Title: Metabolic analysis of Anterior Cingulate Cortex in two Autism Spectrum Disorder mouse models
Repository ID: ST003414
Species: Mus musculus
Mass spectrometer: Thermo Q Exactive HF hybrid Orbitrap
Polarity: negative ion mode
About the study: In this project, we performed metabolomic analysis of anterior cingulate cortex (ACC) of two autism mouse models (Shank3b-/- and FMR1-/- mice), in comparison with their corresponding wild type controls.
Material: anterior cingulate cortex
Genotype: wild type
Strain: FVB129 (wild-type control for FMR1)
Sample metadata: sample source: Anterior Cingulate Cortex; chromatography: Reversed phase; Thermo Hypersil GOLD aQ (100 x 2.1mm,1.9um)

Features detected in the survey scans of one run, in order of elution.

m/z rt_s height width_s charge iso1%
236.0392 451 2.1e5 13 - -
235.0409 451 1.3e5 13 - -
115.9243 451 1.3e5 3 - -
235.9120 453 1.6e5 6 - -
116.9070 453 1.3e5 3 - -
234.9143 453 1.0e5 6 - -
234.9900 454 9.7e4 11 - -
115.9447 454 1.2e5 7 - -
234.9086 454 1.1e5 4 - -
236.0431 455 1.5e5 6 - -
116.9334 458 1.1e5 17 - -
234.9891 458 9.5e4 4 - -
115.8992 458 1.3e5 3 - -
236.0361 458 1.3e5 2 1 26
235.0383 459 1.0e5 3 - -
862.2803 459 1.8e5 5 2 77
116.9523 460 1.4e5 3 - -
115.9432 460 1.4e5 7 - -
202.1089 461 1.7e5 4 - -
235.9057 462 1.7e5 6 - -
237.9781 462 1.4e5 155 - -
100.9340 463 6.2e5 16 - -
183.0052 463 1.9e5 5 - -
235.9087 464 2.0e5 17 - -
116.9057 464 1.5e5 22 - -
234.9112 464 1.2e5 17 - -
235.9880 464 1.5e5 17 - -
100.9340 465 6.0e5 2 - -
116.9331 466 1.3e5 5 - -
1184.0358 468 1.5e5 4 - -
115.8991 469 1.4e5 2 - -
116.9067 469 1.4e5 2 - -
1183.7859 469 1.3e5 2 2 101
234.9131 469 1.1e5 3 - -
1184.5368 469 1.0e5 4 - -
115.8995 472 1.4e5 6 - -
116.9070 472 1.4e5 2 - -
115.8982 472 1.7e5 12 - -
115.9442 473 1.6e5 4 - -
116.9523 473 1.5e5 4 - -
116.9312 474 1.1e5 2 - -
236.0430 475 1.5e5 2 - -
236.0366 477 1.6e5 4 - -
115.9426 477 1.4e5 4 - -
235.0387 477 1.2e5 3 - -
100.9340 478 7.2e5 12 - -
235.9073 479 1.9e5 7 - -
234.9110 479 1.2e5 5 - -
599.2882 479 1.0e5 4 2 59
234.9897 479 9.5e4 5 - -
100.9340 480 7.1e5 3 - -
115.9443 480 1.7e5 3 - -
146.0252 480 5.5e5 13 1 10
116.9528 480 1.3e5 3 - -
234.9090 481 1.1e5 4 - -
200.1296 482 2.2e5 4 1 13
115.9233 482 1.6e5 1 - -
236.0368 482 1.5e5 4 - -
116.9313 482 1.4e5 1 - -
234.9900 482 9.4e4 3 - -
115.9431 482 1.7e5 2 - -
235.0441 484 9.2e4 4 - -
235.9113 484 1.6e5 1 - -
116.9527 484 1.3e5 4 - -
234.9140 484 1.0e5 6 - -
234.9084 484 1.1e5 2 - -
236.0440 484 9.7e4 2 - -
236.0934 486 1.8e5 4 1 14
115.9163 487 9.4e4 6 - -
115.9437 487 1.7e5 2 - -
116.9516 487 1.4e5 2 - -
115.8982 489 1.6e5 2 1 12
116.9056 489 1.4e5 3 - -
115.9249 490 1.3e5 10 - -
116.9330 490 1.0e5 9 - -
116.9527 490 1.2e5 2 - -
236.0392 491 1.9e5 1 - -
115.9437 491 1.7e5 2 - -
116.9513 491 1.5e5 2 - -
168.1035 492 1.6e5 4 - -
115.8993 492 1.7e5 3 - -
145.0875 492 1.2e5 11 - -
121.0299 493 7.5e5 3 - -
236.0424 493 1.6e5 2 - -
115.9164 493 9.5e4 4 - -
116.9069 493 1.5e5 3 - -
375.1319 494 1.3e5 5 1 20
255.0894 494 1.6e5 4 1 16
115.0769 495 6.6e5 8 1 8
235.9064 496 1.7e5 3 - -
144.0460 497 1.1e5 6 - -
564.2847 499 1.4e5 3 2 49
151.0405 499 1.3e5 38 - -
234.9105 499 1.2e5 14 - -
236.0432 499 1.4e5 7 - -
1244.0708 500 2.1e5 4 2 124
1244.8224 500 1.8e5 4 - -
1244.3214 501 2.8e5 4 1 33
215.0104 502 4.5e5 805 - -
100.9340 503 8.7e5 24 - -
235.9087 503 1.9e5 18 - -
115.8981 503 1.9e5 9 - -
236.0397 506 1.9e5 9 - -
115.9431 506 1.8e5 3 - -
116.9511 506 1.5e5 8 - -
235.0400 506 1.4e5 5 - -
115.8995 508 1.6e5 4 - -
235.9114 508 1.5e5 4 - -
116.9070 508 1.3e5 4 - -
234.9140 508 9.9e4 4 - -
236.0433 509 1.2e5 2 - -
115.9173 509 9.9e4 3 - -
115.9436 510 1.9e5 6 - -
115.9237 510 1.7e5 4 - -
235.9877 511 1.4e5 8 - -
116.9321 511 1.3e5 5 - -
235.9079 512 1.8e5 4 - -
234.9104 512 1.1e5 4 - -
236.0432 513 1.4e5 2 - -
319.1342 513 9.4e4 4 - -
116.9527 513 1.4e5 2 - -
273.0347 513 1.1e5 4 - -
100.9340 514 8.9e5 10 - -
236.0366 514 1.3e5 1 - -
116.9512 515 1.5e5 4 - -
183.1031 515 9.7e4 11 - -
115.9441 515 2.0e5 2 - -
236.0396 515 1.8e5 7 - -
115.9162 516 1.0e5 4 - -
100.9340 516 8.9e5 5 - -
236.0360 516 1.2e5 2 - -
172.1066 517 9.4e4 468 - -
115.8995 518 1.7e5 2 - -
235.9123 518 1.3e5 5 - -
116.9070 518 1.3e5 2 - -
116.9521 518 1.5e5 3 - -
384.9392 518 1.5e5 284 - -
115.9440 519 1.9e5 3 - -
173.1188 520 2.8e5 5 1 13
115.8997 520 1.6e5 1 - -
236.0367 521 1.4e5 3 - -
115.9164 521 1.1e5 9 - -
115.8983 522 2.2e5 5 - -
115.9235 522 1.7e5 3 - -
116.9056 522 1.6e5 13 - -
116.9327 522 1.2e5 7 - -
225.0083 523 1.6e5 4 - -
235.9878 523 1.4e5 6 - -
215.1294 524 4.2e5 5 1 12
236.0430 525 1.4e5 6 - -
115.8996 526 1.8e5 2 - -
116.9526 526 1.5e5 3 - -
792.3521 526 1.0e5 3 - -
115.9442 527 2.0e5 2 - -
235.9079 527 1.6e5 4 - -
115.9430 528 2.1e5 3 - -
115.9244 528 1.8e5 3 - -
235.0390 528 1.2e5 5 - -
228.2055 528 9.6e4 622 - -
236.0403 528 1.8e5 9 - -
235.0418 529 1.3e5 9 - -
235.9880 529 1.2e5 1 - -
234.9104 530 1.1e5 4 - -
115.9435 532 2.1e5 2 - -
116.9514 532 1.5e5 7 - -
115.9165 533 1.0e5 14 - -
115.9442 533 2.3e5 7 - -
235.9054 533 1.3e5 3 - -
115.8975 534 1.9e5 2 - -
116.9050 534 1.4e5 3 - -
236.0361 534 1.2e5 1 - -
991.4936 536 2.8e5 5 1 14
708.2089 536 1.3e5 4 - -
383.9415 537 1.6e5 265 - -
826.4116 537 1.0e5 5 - -
1239.1180 537 6.3e5 5 - -
991.6944 537 2.7e5 5 - -
288.2187 537 1.4e5 6 - -
826.2444 537 1.0e5 5 - -
1253.5982 537 1.6e5 5 2 119
707.9228 537 1.5e5 2 - -
991.2935 537 2.3e5 4 - -
991.0923 537 1.2e5 4 1 96
708.0661 537 1.2e5 2 - -
1240.8722 538 2.6e5 5 - -
991.8948 538 2.1e5 5 - -
283.2576 538 1.5e5 8 - -
826.0769 538 1.0e5 5 - -
115.9254 538 1.5e5 21 - -
115.8987 539 2.3e5 10 - -
235.9098 539 1.6e5 6 - -
326.0211 539 3.0e5 4 - -
235.0407 539 1.4e5 5 - -
231.0645 539 9.6e4 4 - -
325.0237 539 2.4e5 4 - -
234.9125 539 1.0e5 6 - -
236.0406 540 1.7e5 8 - -
273.1285 540 1.3e5 4 - -
185.1188 540 2.2e5 6 - -
115.9160 541 9.2e4 4 - -
115.9431 541 2.2e5 3 - -
116.9512 541 1.6e5 3 - -
116.9311 541 1.6e5 13 - -
115.9230 541 2.1e5 5 - -
235.9117 542 1.4e5 4 - -
115.8992 542 2.1e5 3 - -
1185.0992 543 1.2e5 4 - -
1185.3498 543 2.6e5 4 2 120
116.9527 543 1.4e5 2 - -
1185.6007 543 3.3e5 4 1 28
1186.1020 543 2.0e5 5 - -
255.2276 543 1.9e5 19 - -
234.9118 544 1.0e5 2 - -
236.0371 544 1.5e5 2 - -
235.0395 544 1.4e5 4 - -
235.9059 544 1.3e5 3 - -
235.9881 544 1.1e5 6 - -
115.9431 545 2.4e5 2 - -
116.9512 545 1.7e5 2 - -
234.9127 547 1.0e5 5 - -
115.8988 547 2.2e5 2 - -
116.9057 547 1.6e5 5 - -
235.9101 547 1.6e5 5 - -
138.0202 547 8.9e5 5 1 7
116.9070 548 1.3e5 1 - -
115.8992 548 2.1e5 3 - -
235.9881 549 1.1e5 2 - -
283.1195 550 1.0e5 4 - -
115.9434 551 2.2e5 4 - -
214.1455 551 6.7e5 4 - -
1335.1124 552 1.0e5 4 - -
115.8978 553 2.3e5 2 - -
235.9063 553 1.6e5 4 - -
235.9879 553 1.1e5 3 - -
234.9088 553 9.5e4 5 - -
115.9162 554 1.1e5 13 - -
115.9435 554 2.2e5 6 - -
116.9514 554 1.6e5 3 - -
116.9520 556 1.5e5 3 - -
434.1615 557 1.5e5 4 1 28
115.9165 557 1.1e5 13 - -
236.0396 557 1.6e5 20 - -
255.2277 559 1.7e5 7 - -
235.0415 559 1.4e5 9 - -
235.9881 561 1.2e5 4 - -
363.1063 561 1.1e5 4 - -
144.0460 562 5.1e5 6 1 10
116.9316 562 1.2e5 4 - -
236.0425 562 1.2e5 3 - -
115.9233 562 1.8e5 2 - -
1182.5986 562 1.1e5 5 - -
173.1188 562 9.9e4 5 - -
115.9424 563 1.8e5 2 - -
1183.1001 563 1.7e5 5 - -
235.0388 563 1.3e5 1 - -
1183.5997 563 9.6e4 2 - -
1182.8494 563 1.3e5 5 2 81
115.9163 563 1.3e5 5 - -
115.9436 564 2.3e5 3 - -
116.9517 564 1.5e5 3 - -
115.8975 564 1.7e5 2 - -
115.8988 566 2.3e5 8 - -
234.9120 566 9.6e4 15 - -
115.9161 567 1.1e5 3 - -
1233.3793 567 2.1e5 4 - -
255.2277 567 1.7e5 2 - -
235.9094 568 1.5e5 15 - -
1232.8789 568 2.7e5 4 1 35
1232.6277 568 2.0e5 4 2 122
159.1031 568 1.7e5 6 - -
235.0394 568 1.4e5 4 - -
116.9334 568 9.6e4 9 - -
115.9427 569 2.2e5 3 - -
116.9508 569 1.4e5 3 - -
236.0362 569 1.2e5 3 - -
115.8977 569 2.1e5 4 - -
116.9052 569 1.4e5 3 - -
236.0371 572 1.3e5 2 - -
115.9442 574 2.3e5 3 - -
116.9524 574 1.6e5 3 - -
236.0411 574 1.5e5 4 - -
116.9070 575 1.2e5 3 - -
115.9171 575 1.1e5 4 - -
255.2276 576 1.8e5 4 - -
235.9061 576 1.2e5 2 - -
115.9429 577 2.3e5 2 - -
1134.3018 578 1.1e5 6 - -
115.8982 579 2.6e5 10 - -
116.9056 579 1.7e5 11 - -
1134.0516 579 1.1e5 4 - -
225.0084 580 1.9e5 5 - -
851.6797 580 1.1e5 2 - -
115.9430 580 2.4e5 7 - -
235.9072 581 1.4e5 6 - -
1006.4830 581 9.9e4 6 - -
116.9334 581 9.4e4 12 - -
851.3697 581 1.0e5 3 - -
819.9118 582 1.2e5 4 - -
922.6507 582 1.2e5 3 - -
885.6665 582 2.0e5 3 - -
819.9475 582 1.5e5 6 - -
885.5049 582 9.7e4 4 - -
790.6652 582 9.4e4 5 - -
922.4830 582 1.8e5 4 - -
851.5243 582 1.3e5 4 - -
922.7769 582 1.2e5 3 - -
820.0228 583 1.7e5 4 - -
235.0400 583 1.6e5 21 - -
116.9511 583 1.6e5 8 - -
885.4634 583 1.4e5 3 - -
264.9097 583 1.2e5 31 - -
851.6785 583 1.2e5 6 - -
851.6009 583 1.1e5 6 - -
885.7049 583 1.0e5 3 - -
819.8740 583 1.9e5 2 - -
922.5674 583 1.7e5 5 - -
790.6277 583 1.5e5 2 - -
922.4020 583 1.7e5 1 - -
819.8357 583 1.6e5 3 - -
737.8192 583 1.0e5 2 - -
962.8125 583 9.7e4 2 - -
851.4860 583 1.6e5 4 - -
885.6258 583 1.4e5 6 - -
885.5454 583 1.4e5 4 - -
962.5922 583 1.2e5 5 - -
885.7467 583 1.2e5 4 - -
885.5876 584 2.0e5 5 - -
819.7989 584 1.4e5 5 - -
763.2624 584 1.1e5 5 - -
737.7865 584 1.1e5 3 - -
850.8672 584 1.0e5 2 - -
432.1821 584 3.1e5 5 1 20
236.0420 584 1.3e5 6 - -
115.9162 584 1.2e5 13 - -
171.1032 585 8.7e5 654 - -
851.4086 585 1.7e5 3 - -
922.4442 585 1.1e5 7 - -
922.5253 585 1.7e5 5 - -
922.6508 585 1.3e5 4 - -
922.7359 586 1.2e5 4 - -
962.6359 586 1.2e5 6 - -
115.9439 586 2.6e5 4 - -
116.9520 586 1.7e5 4 - -
116.9330 586 1.5e5 10 - -
885.8259 586 1.1e5 3 - -
116.9530 587 1.1e5 2 - -
115.8985 587 2.5e5 7 - -
187.1344 587 2.1e5 4 - -
116.9073 588 1.3e5 2 - -
885.6282 588 1.0e5 1 - -
235.9120 588 9.4e4 2 - -
115.8998 589 1.8e5 2 - -
922.4843 590 1.0e5 2 - -
116.9060 590 1.7e5 9 - -
229.1451 591 3.0e5 5 - -
236.0385 591 1.5e5 3 - -
241.0546 592 1.7e5 4 - -
116.9326 592 1.5e5 7 - -
235.9881 592 9.3e4 16 - -
235.9059 593 1.2e5 3 - -
302.2343 595 9.4e4 6 - -
115.8987 596 2.4e5 4 - -
116.9064 596 1.6e5 6 - -
319.2135 596 1.7e5 4 - -
116.9523 597 1.5e5 5 - -
236.0406 597 1.4e5 9 - -
235.9065 598 1.3e5 3 - -
115.9162 598 1.2e5 11 - -
235.0388 599 1.4e5 2 - -
255.2278 599 1.7e5 4 - -
173.1188 600 2.9e5 4 1 10
297.1351 600 1.3e5 6 - -
235.9097 600 1.3e5 4 - -
116.9068 601 1.5e5 4 - -
115.8992 602 2.4e5 8 - -
115.9163 602 1.1e5 8 - -
197.1187 602 1.1e5 6 - -
115.9436 602 2.5e5 8 - -
235.9108 603 1.2e5 4 - -
199.1345 604 2.1e5 7 - -
241.0738 604 1.1e5 5 - -
221.0825 605 2.4e5 4 1 14
373.0218 605 9.9e4 4 - -
228.1611 606 1.0e6 4 1 12
235.0389 606 1.6e5 4 - -
115.8981 607 2.4e5 3 - -
116.9056 607 1.5e5 3 - -
397.2354 607 1.1e5 5 1 25
236.0428 607 1.2e5 1 - -
236.0378 609 1.4e5 6 - -
235.9060 609 1.2e5 2 - -
447.1883 609 9.7e4 3 - -
149.0100 610 2.6e5 5 - -
115.8992 610 2.5e5 2 - -
116.9067 610 1.6e5 2 - -
237.9781 610 9.2e4 32 - -
165.0414 610 4.0e5 4 - -
115.9164 611 1.2e5 12 - -
115.8981 612 2.5e5 2 - -
235.9105 612 1.3e5 5 - -
